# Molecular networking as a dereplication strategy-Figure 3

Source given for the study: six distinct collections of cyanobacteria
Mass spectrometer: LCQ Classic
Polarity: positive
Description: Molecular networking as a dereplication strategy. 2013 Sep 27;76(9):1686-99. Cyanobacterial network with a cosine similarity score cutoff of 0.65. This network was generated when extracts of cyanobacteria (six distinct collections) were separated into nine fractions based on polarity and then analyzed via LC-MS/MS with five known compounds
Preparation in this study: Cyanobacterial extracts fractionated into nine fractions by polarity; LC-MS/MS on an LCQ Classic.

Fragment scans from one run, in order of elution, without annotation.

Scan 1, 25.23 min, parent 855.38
{"ions": [[513.21,20],[514.39,25],[543.99,92],[545.09,34],[610.13,39],[611.14,27],[630.24,12],[780.21,999],[781.29,355],[787.05,11],[846.73,10],[855.38,199]]}

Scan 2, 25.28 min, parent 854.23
{"ions": [[513.15,108],[544.08,181],[601.19,11],[610.12,47],[657.17,69],[752.21,12],[780.19,999],[806.80,11]]}

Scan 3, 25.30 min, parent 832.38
{"ions": [[464.07,22],[522.17,12],[560.10,10],[562.91,14],[578.16,23],[591.77,18],[621.60,19],[622.85,20],[678.07,61],[694.41,34],[696.33,15],[739.93,56],[743.24,12],[746.16,42],[754.54,35],[764.16,38],[782.08,129],[800.05,16],[814.11,999],[815.15,43],[832.27,90]]}

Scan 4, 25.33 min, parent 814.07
{"ions": [[270.41,267],[272.06,516],[274.24,207],[495.12,106],[528.18,341],[551.57,420],[646.02,89],[672.23,175],[676.00,381],[677.33,334],[689.95,134],[740.04,763],[745.16,105],[746.51,999],[764.24,128],[767.11,599],[782.41,163],[795.19,260],[796.36,424],[797.11,310],[814.32,731]]}

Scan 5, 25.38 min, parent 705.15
{"ions": [[500.48,31],[526.22,15],[529.85,42],[568.97,26],[592.92,56],[600.62,15],[614.17,78],[616.85,23],[618.40,34],[633.19,36],[634.51,32],[636.46,55],[641.08,123],[657.87,20],[669.28,27],[673.09,999],[674.08,725],[675.06,382],[681.53,23],[688.58,17],[691.55,18],[704.99,174]]}

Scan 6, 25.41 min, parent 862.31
{"ions": [[537.56,11],[538.19,5],[565.93,9],[590.46,5],[593.09,246],[594.03,157],[611.15,7],[638.08,6],[656.59,6],[706.70,6],[708.17,232],[709.06,156],[719.06,11],[725.28,15],[747.24,26],[748.08,60],[774.88,8],[777.15,8],[815.40,14],[818.07,11],[845.31,6],[862.29,999]]}

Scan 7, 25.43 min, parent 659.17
{"ions": [[301.71,10],[454.63,15],[522.45,30],[537.16,10],[550.59,19],[573.66,39],[577.57,54],[583.22,36],[587.13,40],[592.49,26],[599.04,46],[600.07,20],[601.32,11],[615.00,121],[616.03,29],[618.15,13],[620.27,21],[627.12,253],[628.13,29],[630.31,9],[641.24,81],[659.12,999]]}

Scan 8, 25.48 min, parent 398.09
{"ions": [[161.85,20],[268.14,16],[338.22,999],[339.16,17],[366.20,451],[398.15,209]]}

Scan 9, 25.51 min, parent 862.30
{"ions": [[466.94,12],[504.01,12],[536.97,10],[547.86,8],[563.50,12],[575.44,16],[578.13,10],[589.26,11],[593.06,280],[594.01,138],[600.60,15],[632.76,16],[641.23,9],[690.98,13],[692.85,26],[708.09,185],[709.26,118],[725.50,17],[735.00,15],[747.23,52],[844.59,13],[862.21,999]]}

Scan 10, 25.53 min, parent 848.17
{"ions": [[414.80,11],[506.60,27],[579.15,56],[597.07,65],[598.24,12],[604.41,14],[607.56,14],[643.49,12],[694.22,999],[695.17,336],[733.11,23],[751.03,12],[752.18,29],[799.72,15],[830.27,85],[848.19,454]]}

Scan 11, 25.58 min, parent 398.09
{"ions": [[161.84,11],[268.03,34],[338.21,999],[339.21,21],[350.17,11],[366.18,479],[367.14,17],[379.35,13],[398.09,255]]}

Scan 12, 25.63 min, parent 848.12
{"ions": [[465.91,30],[484.35,22],[536.53,32],[578.98,100],[597.04,35],[598.01,23],[621.05,12],[643.04,21],[672.89,15],[679.04,16],[694.17,999],[695.22,479],[712.35,24],[733.46,14],[751.46,18],[760.23,36],[761.37,17],[762.47,35],[779.54,14],[830.13,32],[831.31,27],[848.25,810]]}
